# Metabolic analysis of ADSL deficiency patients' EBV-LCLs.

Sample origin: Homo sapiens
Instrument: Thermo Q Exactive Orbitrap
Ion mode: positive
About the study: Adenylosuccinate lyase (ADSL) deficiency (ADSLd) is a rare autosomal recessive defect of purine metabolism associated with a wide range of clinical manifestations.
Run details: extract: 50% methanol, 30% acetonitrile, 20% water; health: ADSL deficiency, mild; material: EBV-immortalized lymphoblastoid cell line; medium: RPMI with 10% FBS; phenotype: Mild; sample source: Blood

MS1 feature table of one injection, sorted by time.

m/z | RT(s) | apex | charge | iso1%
98.984 | 9 | 2.8e5 | - | -
98.984 | 19 | 2.7e5 | - | -
101.067 | 22 | 7.6e4 | - | -
98.984 | 27 | 3.1e5 | - | -
238.165 | 28 | 7.4e4 | - | -
98.984 | 32 | 3.3e5 | - | -
141.114 | 36 | 8.8e5 | - | -
145.986 | 36 | 1.9e5 | - | -
147.984 | 36 | 9.6e4 | - | -
212.085 | 37 | 1.0e5 | - | -
215.094 | 41 | 7.2e4 | - | -
98.984 | 46 | 3.0e5 | - | -
103.955 | 47 | 1.6e5 | - | -
151.087 | 48 | 7.3e4 | - | -
233.915 | 51 | 2.2e5 | - | -
105.954 | 51 | 7.2e4 | - | -
141.114 | 52 | 9.1e5 | - | -
140.071 | 57 | 9.0e4 | - | -
235.913 | 60 | 2.0e5 | - | -
102.068 | 60 | 8.2e4 | - | -
139.050 | 62 | 1.5e5 | - | -
342.202 | 71 | 9.6e4 | - | -
577.519 | 73 | 2.9e5 | - | -
880.591 | 74 | 7.2e5 | 1 | 55
854.573 | 74 | 2.2e5 | 1 | 84
629.550 | 74 | 1.8e5 | - | -
887.564 | 74 | 1.3e5 | - | -
840.573 | 75 | 7.3e5 | 1 | 54
814.561 | 75 | 7.2e5 | 1 | 44
488.325 | 75 | 7.1e5 | - | -
444.299 | 75 | 4.8e5 | - | -
816.574 | 75 | 4.5e5 | 1 | 54
701.577 | 75 | 4.0e5 | - | -
812.543 | 75 | 3.5e5 | - | -
627.535 | 75 | 3.4e5 | - | -
878.575 | 75 | 2.7e5 | - | -
734.499 | 75 | 2.5e5 | - | -
603.535 | 75 | 1.9e5 | - | -
425.365 | 75 | 1.7e5 | - | -
664.430 | 75 | 1.5e5 | - | -
636.399 | 75 | 1.3e5 | - | -
460.294 | 76 | 8.8e5 | - | -
776.554 | 76 | 8.3e5 | 1 | 64
796.582 | 76 | 7.3e5 | 1 | 48
532.352 | 76 | 5.4e5 | 1 | 45
674.462 | 76 | 4.5e5 | - | -
548.347 | 76 | 4.1e5 | - | -
380.337 | 76 | 3.9e5 | - | -
780.587 | 76 | 3.3e5 | - | -
592.372 | 76 | 2.5e5 | - | -
620.404 | 76 | 2.3e5 | - | -
765.526 | 76 | 2.3e5 | - | -
820.620 | 78 | 9.2e5 | 1 | 59
504.320 | 78 | 7.7e5 | 1 | 27
468.390 | 78 | 7.2e5 | - | -
87.398 | 78 | 6.4e5 | - | -
536.165 | 78 | 6.3e5 | - | -
692.522 | 78 | 6.3e5 | 1 | 59
774.542 | 78 | 6.3e5 | 1 | 49
778.573 | 78 | 6.2e5 | 1 | 65
663.454 | 78 | 6.2e5 | 1 | 68
760.656 | 78 | 6.1e5 | - | -
416.267 | 78 | 5.9e5 | - | -
860.615 | 78 | 5.8e5 | 1 | 52
742.537 | 78 | 5.1e5 | - | -
690.506 | 78 | 4.3e5 | - | -
802.628 | 78 | 3.9e5 | - | -
740.521 | 78 | 3.9e5 | - | -
190.050 | 78 | 3.9e5 | - | -
84.283 | 78 | 3.3e5 | - | -
576.377 | 78 | 3.0e5 | - | -
87.509 | 78 | 2.8e5 | - | -
87.174 | 78 | 1.4e5 | - | -
81.393 | 79 | 8.0e5 | - | -
716.523 | 79 | 8.0e5 | 1 | 46
575.489 | 79 | 7.6e5 | 1 | 51
84.619 | 79 | 7.0e5 | - | -
728.521 | 79 | 6.9e5 | 1 | 56
694.404 | 79 | 5.2e5 | - | -
702.541 | 79 | 5.0e5 | - | -
496.421 | 79 | 4.3e5 | - | -
336.311 | 79 | 4.1e5 | - | -
417.284 | 79 | 3.7e5 | - | -
537.167 | 79 | 3.7e5 | - | -
822.599 | 79 | 3.5e5 | - | -
81.504 | 79 | 3.4e5 | - | -
614.483 | 79 | 3.2e5 | - | -
830.568 | 79 | 3.0e5 | - | -
87.623 | 79 | 2.9e5 | - | -
78.502 | 79 | 2.7e5 | - | -
708.489 | 79 | 1.9e5 | - | -
84.732 | 79 | 1.6e5 | - | -
774.636 | 80 | 8.9e5 | 1 | 49
650.377 | 80 | 8.6e5 | - | -
754.535 | 80 | 8.5e5 | 1 | 57
305.159 | 80 | 8.0e5 | - | -
562.325 | 80 | 7.2e5 | 1 | 53
518.300 | 80 | 6.8e5 | - | -
526.431 | 80 | 6.8e5 | - | -
822.635 | 80 | 6.6e5 | - | -
81.618 | 80 | 5.8e5 | - | -
764.521 | 80 | 5.7e5 | - | -
87.511 | 80 | 5.0e5 | - | -
464.286 | 80 | 4.8e5 | - | -
532.385 | 80 | 4.5e5 | - | -
185.081 | 80 | 4.4e5 | - | -
800.651 | 80 | 4.3e5 | - | -
570.457 | 80 | 4.3e5 | - | -
858.599 | 80 | 4.1e5 | - | -
546.400 | 80 | 3.8e5 | - | -
824.614 | 80 | 3.8e5 | - | -
129.018 | 80 | 3.5e5 | - | -
84.730 | 80 | 1.6e5 | - | -
190.145 | 80 | 1.3e5 | - | -
606.351 | 81 | 8.5e5 | 1 | 46
773.493 | 81 | 8.1e5 | - | -
798.635 | 81 | 8.0e5 | - | -
818.606 | 81 | 7.8e5 | 1 | 72
620.436 | 81 | 6.8e5 | - | -
576.410 | 81 | 6.5e5 | - | -
392.265 | 81 | 6.4e5 | - | -
664.527 | 81 | 6.3e5 | - | -
81.506 | 81 | 6.1e5 | - | -
184.073 | 81 | 5.9e5 | - | -
84.285 | 81 | 5.7e5 | - | -
78.504 | 81 | 5.4e5 | - | -
556.442 | 81 | 5.1e5 | - | -
590.426 | 81 | 5.0e5 | - | -
742.573 | 81 | 4.3e5 | - | -
691.546 | 81 | 3.9e5 | - | -
87.175 | 81 | 1.9e5 | - | -
78.615 | 81 | 1.7e5 | - | -
81.730 | 81 | 1.7e5 | - | -
87.735 | 81 | 1.6e5 | - | -
90.066 | 81 | 1.2e5 | - | -
90.290 | 81 | 1.2e5 | - | -
479.323 | 82 | 8.7e5 | - | -
424.364 | 82 | 7.4e5 | - | -
862.629 | 82 | 6.8e5 | 1 | 59
413.266 | 82 | 6.4e5 | - | -
766.573 | 82 | 6.1e5 | - | -
327.141 | 82 | 5.9e5 | - | -
370.355 | 82 | 5.9e5 | - | -
322.186 | 82 | 5.5e5 | - | -
826.630 | 82 | 5.3e5 | - | -
803.632 | 82 | 2.4e5 | - | -
91.980 | 82 | 1.6e5 | - | -
628.382 | 84 | 7.3e5 | 2 | 57
392.254 | 84 | 6.9e5 | - | -
701.558 | 84 | 6.7e5 | - | -
512.416 | 84 | 5.5e5 | - | -
842.660 | 84 | 5.2e5 | - | -
444.332 | 84 | 5.2e5 | - | -
85.393 | 84 | 5.1e5 | - | -
98.571 | 84 | 4.1e5 | - | -
689.559 | 84 | 3.5e5 | - | -
702.506 | 84 | 2.1e5 | - | -
396.331 | 84 | 2.0e5 | - | -
330.264 | 84 | 2.0e5 | - | -
81.728 | 84 | 1.3e5 | - | -
78.614 | 84 | 1.1e5 | - | -
414.284 | 85 | 9.3e5 | - | -
393.493 | 85 | 8.9e5 | - | -
690.542 | 85 | 7.8e5 | - | -
458.348 | 85 | 7.4e5 | - | -
791.625 | 85 | 6.6e5 | - | -
488.359 | 85 | 6.4e5 | - | -
502.374 | 85 | 6.0e5 | - | -
482.405 | 85 | 5.5e5 | - | -
85.391 | 85 | 4.6e5 | - | -
743.542 | 85 | 4.2e5 | - | -
864.644 | 85 | 4.1e5 | - | -
804.551 | 85 | 2.4e5 | - | -
85.503 | 85 | 2.2e5 | - | -
392.651 | 85 | 2.0e5 | - | -
311.186 | 85 | 1.9e5 | - | -
728.556 | 85 | 1.9e5 | - | -
387.181 | 86 | 9.0e5 | - | -
675.543 | 86 | 6.7e5 | - | -
776.579 | 86 | 6.4e5 | - | -
291.193 | 86 | 6.3e5 | - | -
606.370 | 86 | 5.7e5 | 2 | 98
334.186 | 86 | 5.2e5 | - | -
255.159 | 86 | 5.0e5 | - | -
799.638 | 86 | 4.6e5 | - | -
475.365 | 86 | 4.1e5 | - | -
378.212 | 86 | 3.9e5 | - | -
123.117 | 86 | 2.1e5 | - | -
308.280 | 86 | 2.1e5 | - | -
74.096 | 86 | 1.8e5 | - | -
364.342 | 86 | 1.7e5 | - | -
540.330 | 87 | 6.4e5 | - | -
562.344 | 87 | 6.0e5 | 2 | 103
393.229 | 87 | 6.0e5 | - | -
482.325 | 87 | 4.5e5 | - | -
450.353 | 87 | 4.4e5 | - | -
272.186 | 87 | 4.0e5 | - | -
392.229 | 87 | 3.6e5 | - | -
332.207 | 87 | 3.5e5 | - | -
463.329 | 87 | 3.5e5 | - | -
774.496 | 87 | 3.1e5 | - | -
394.208 | 87 | 3.1e5 | - | -
290.196 | 87 | 1.5e5 | - | -
316.212 | 89 | 9.2e5 | - | -
318.191 | 89 | 8.2e5 | - | -
518.318 | 89 | 7.8e5 | 2 | 41
357.088 | 89 | 6.9e5 | - | -
608.385 | 89 | 6.1e5 | - | -
525.375 | 89 | 5.3e5 | - | -
288.254 | 89 | 4.3e5 | - | -
432.237 | 89 | 4.1e5 | - | -
672.408 | 89 | 4.1e5 | - | -
436.355 | 89 | 3.9e5 | - | -
302.160 | 89 | 3.8e5 | - | -
341.196 | 89 | 3.8e5 | - | -
267.159 | 89 | 3.8e5 | - | -
380.228 | 89 | 3.5e5 | - | -
352.306 | 89 | 3.3e5 | - | -
101.060 | 89 | 3.1e5 | - | -
650.897 | 89 | 3.0e5 | - | -
121.101 | 89 | 2.9e5 | - | -
316.176 | 89 | 2.9e5 | - | -
125.096 | 89 | 2.8e5 | - | -
251.164 | 89 | 2.8e5 | - | -
397.259 | 89 | 2.3e5 | - | -
258.170 | 89 | 1.6e5 | - | -
360.202 | 89 | 1.6e5 | - | -
762.533 | 89 | 1.6e5 | - | -
109.065 | 89 | 1.3e5 | - | -
564.360 | 90 | 7.7e5 | - | -
207.159 | 90 | 7.4e5 | - | -
466.329 | 90 | 5.2e5 | - | -
211.133 | 90 | 4.8e5 | - | -
366.149 | 90 | 4.0e5 | - | -
153.091 | 90 | 3.8e5 | - | -
320.207 | 90 | 3.7e5 | - | -
760.643 | 90 | 3.5e5 | - | -
267.172 | 90 | 3.1e5 | - | -
244.154 | 90 | 3.0e5 | - | -
394.246 | 90 | 3.0e5 | - | -
438.298 | 90 | 2.9e5 | - | -
209.154 | 90 | 2.6e5 | - | -
185.117 | 90 | 2.4e5 | - | -
520.333 | 91 | 9.2e5 | - | -
434.339 | 91 | 6.6e5 | - | -
508.376 | 91 | 6.1e5 | - | -
496.305 | 91 | 4.3e5 | - | -
306.191 | 91 | 3.8e5 | - | -
604.353 | 91 | 3.7e5 | - | -
776.554 | 91 | 3.1e5 | - | -
560.327 | 91 | 3.1e5 | - | -
286.165 | 91 | 3.0e5 | - | -
300.290 | 91 | 3.0e5 | - | -
248.150 | 91 | 2.7e5 | - | -
399.357 | 92 | 6.1e5 | - | -
480.344 | 92 | 4.8e5 | - | -
309.126 | 92 | 4.8e5 | - | -
274.165 | 92 | 4.8e5 | - | -
169.086 | 92 | 4.2e5 | - | -
97.065 | 92 | 4.0e5 | - | -
348.202 | 92 | 3.0e5 | - | -
427.390 | 92 | 2.9e5 | - | -
229.143 | 92 | 2.8e5 | - | -
192.102 | 92 | 2.8e5 | - | -
141.091 | 92 | 2.7e5 | - | -
113.060 | 92 | 2.4e5 | - | -
107.086 | 92 | 2.3e5 | - | -
179.107 | 92 | 2.1e5 | - | -
482.360 | 94 | 7.4e5 | 1 | 29
123.081 | 94 | 7.0e5 | - | -
336.201 | 94 | 6.1e5 | - | -
186.149 | 94 | 6.0e5 | - | -
278.160 | 94 | 5.6e5 | - | -
200.165 | 94 | 4.9e5 | - | -
262.165 | 94 | 4.6e5 | - | -
311.233 | 94 | 4.1e5 | - | -
516.301 | 94 | 4.0e5 | - | -
98.984 | 94 | 3.9e5 | - | -
181.122 | 94 | 3.5e5 | - | -
272.150 | 94 | 3.5e5 | - | -
227.128 | 94 | 3.4e5 | - | -
276.181 | 94 | 3.1e5 | - | -
472.275 | 94 | 3.1e5 | - | -
276.144 | 94 | 2.6e5 | - | -
225.149 | 94 | 2.6e5 | - | -
139.075 | 94 | 2.4e5 | - | -
672.910 | 94 | 2.1e5 | - | -
95.086 | 94 | 2.0e5 | - | -
253.144 | 94 | 2.0e5 | - | -
183.102 | 95 | 6.2e5 | - | -
109.101 | 95 | 5.9e5 | - | -
179.128 | 95 | 5.7e5 | - | -
272.258 | 95 | 5.4e5 | - | -
193.144 | 95 | 5.0e5 | - | -
230.248 | 95 | 4.8e5 | - | -
324.202 | 95 | 4.8e5 | - | -
155.107 | 95 | 4.6e5 | - | -
151.123 | 95 | 4.5e5 | - | -
304.175 | 95 | 4.4e5 | - | -
494.324 | 95 | 3.8e5 | - | -
292.175 | 95 | 3.1e5 | - | -
195.138 | 95 | 2.7e5 | - | -
115.075 | 95 | 2.6e5 | - | -
111.080 | 95 | 2.3e5 | - | -
81.618 | 95 | 2.2e5 | - | -
271.154 | 95 | 2.0e5 | - | -
280.175 | 95 | 1.8e5 | - | -
122.096 | 96 | 5.0e5 | - | -
167.107 | 96 | 4.1e5 | - | -
180.102 | 96 | 4.0e5 | - | -
240.232 | 96 | 3.7e5 | - | -
305.252 | 96 | 3.4e5 | - | -
230.175 | 96 | 3.4e5 | - | -
288.180 | 96 | 2.9e5 | - | -
260.149 | 96 | 2.8e5 | - | -
836.543 | 96 | 2.4e5 | - | -
139.112 | 96 | 2.2e5 | - | -
283.175 | 97 | 6.4e5 | - | -
261.121 | 97 | 5.2e5 | - | -
158.118 | 97 | 4.9e5 | - | -
234.134 | 97 | 4.4e5 | - | -
313.176 | 97 | 3.8e5 | - | -
218.139 | 97 | 3.7e5 | - | -
256.166 | 97 | 3.1e5 | - | -
197.117 | 97 | 3.0e5 | - | -
202.144 | 97 | 2.5e5 | - | -
249.135 | 97 | 2.2e5 | - | -
139.018 | 99 | 8.9e5 | - | -
231.124 | 99 | 8.8e5 | - | -
152.071 | 99 | 7.5e5 | - | -
225.135 | 99 | 5.9e5 | - | -
228.123 | 99 | 5.3e5 | - | -
216.160 | 99 | 4.8e5 | - | -
791.563 | 99 | 4.7e5 | - | -
184.133 | 99 | 4.0e5 | - | -
204.123 | 99 | 3.7e5 | - | -
257.150 | 99 | 3.7e5 | - | -
144.066 | 99 | 3.4e5 | - | -
196.097 | 99 | 3.3e5 | - | -
246.134 | 99 | 2.9e5 | - | -
260.186 | 99 | 2.6e5 | - | -
546.365 | 99 | 2.2e5 | - | -
200.128 | 99 | 2.0e5 | - | -
81.618 | 99 | 1.7e5 | - | -
749.621 | 99 | 1.6e5 | - | -
186.113 | 100 | 8.0e5 | - | -
328.160 | 100 | 6.5e5 | - | -
213.113 | 100 | 6.1e5 | - | -
499.339 | 100 | 3.5e5 | - | -
156.102 | 100 | 3.2e5 | - | -
158.081 | 100 | 3.0e5 | - | -
174.113 | 100 | 2.9e5 | - | -
212.128 | 100 | 2.2e5 | - | -
229.118 | 100 | 2.1e5 | - | -
167.082 | 100 | 2.0e5 | - | -
252.144 | 100 | 2.0e5 | - | -
152.107 | 100 | 1.7e5 | - | -
111.044 | 100 | 1.5e5 | - | -
399.244 | 100 | 1.5e5 | - | -
215.139 | 100 | 1.4e5 | - | -
214.107 | 100 | 1.4e5 | - | -
102.074 | 101 | 5.1e5 | - | -
202.107 | 101 | 3.0e5 | - | -
186.076 | 101 | 2.3e5 | - | -
480.326 | 101 | 2.3e5 | - | -
216.123 | 101 | 2.3e5 | - | -
173.092 | 101 | 2.3e5 | - | -
184.097 | 101 | 2.3e5 | - | -
187.108 | 101 | 2.2e5 | - | -
244.118 | 101 | 2.1e5 | - | -
729.524 | 101 | 2.0e5 | - | -
217.118 | 101 | 1.9e5 | - | -
247.129 | 101 | 1.5e5 | - | -
128.071 | 102 | 3.8e5 | - | -
105.074 | 102 | 3.7e5 | - | -
186.124 | 102 | 1.9e5 | - | -
198.124 | 102 | 1.6e5 | - | -
242.100 | 104 | 7.2e5 | - | -
315.159 | 104 | 4.3e5 | - | -
213.094 | 104 | 2.7e5 | - | -
401.195 | 104 | 1.2e5 | - | -
216.067 | 105 | 8.7e5 | - | -
86.060 | 105 | 6.0e5 | - | -
194.118 | 105 | 4.9e5 | - | -
212.087 | 105 | 4.1e5 | - | -
212.106 | 105 | 3.1e5 | - | -
145.097 | 105 | 2.5e5 | - | -
494.348 | 105 | 2.1e5 | - | -
212.064 | 105 | 1.8e5 | - | -
371.358 | 105 | 1.7e5 | - | -
87.624 | 105 | 9.8e4 | - | -
212.085 | 106 | 3.9e5 | - | -
275.104 | 106 | 2.6e5 | - | -
171.110 | 106 | 2.6e5 | - | -
127.050 | 106 | 2.0e5 | - | -
311.164 | 106 | 1.9e5 | - | -
146.165 | 106 | 1.4e5 | - | -
132.066 | 106 | 1.3e5 | - | -
198.087 | 107 | 4.3e5 | - | -
146.081 | 107 | 3.1e5 | - | -
